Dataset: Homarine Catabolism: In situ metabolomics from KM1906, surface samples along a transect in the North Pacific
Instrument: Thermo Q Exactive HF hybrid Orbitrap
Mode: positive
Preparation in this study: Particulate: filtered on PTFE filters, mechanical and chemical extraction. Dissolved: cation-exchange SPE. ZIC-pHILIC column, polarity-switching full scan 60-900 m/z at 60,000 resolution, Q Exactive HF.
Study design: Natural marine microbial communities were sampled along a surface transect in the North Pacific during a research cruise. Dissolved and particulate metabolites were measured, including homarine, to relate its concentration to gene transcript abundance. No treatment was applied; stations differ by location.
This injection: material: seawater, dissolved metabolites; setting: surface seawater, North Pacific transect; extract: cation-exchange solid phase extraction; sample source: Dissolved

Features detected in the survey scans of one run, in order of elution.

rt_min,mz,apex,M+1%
15.44,96.053,1.6e4,-
15.44,172.097,1.5e4,-
15.44,423.904,1.4e4,-
15.45,128.082,1.4e4,-
15.47,660.817,1.9e4,-
15.47,443.899,1.6e4,-
15.48,577.872,1.4e4,-
15.50,656.845,1.9e4,-
15.50,127.087,1.6e4,-
15.50,151.097,1.5e4,-
15.52,99.067,2.1e4,-
15.52,501.888,1.7e4,-
15.53,578.868,3.3e4,-
15.59,105.034,1.5e4,-
15.61,124.041,1.6e4,-
15.63,469.939,6.6e4,-
15.63,416.862,1.6e4,-
15.63,521.876,1.6e4,-
15.63,423.869,1.5e4,-
15.63,140.126,1.5e4,-
15.66,143.011,1.6e4,-
15.66,243.937,1.5e4,-
15.69,518.902,2.8e4,-
15.69,164.971,1.6e4,-
15.69,419.992,1.5e4,-
15.71,674.856,1.4e4,-
15.72,451.928,1.8e4,-
15.74,362.929,3.0e4,-
15.74,596.879,2.6e4,-
15.74,495.935,2.4e4,-
15.74,573.913,1.9e4,-
15.75,320.969,1.9e4,-
15.75,214.984,1.7e4,-
15.75,678.827,1.5e4,-
15.75,477.869,1.5e4,-
15.79,318.939,4.6e4,-
15.79,313.984,3.6e4,-
15.79,522.873,3.4e4,-
15.79,476.891,2.3e4,-
15.79,499.894,1.8e4,-
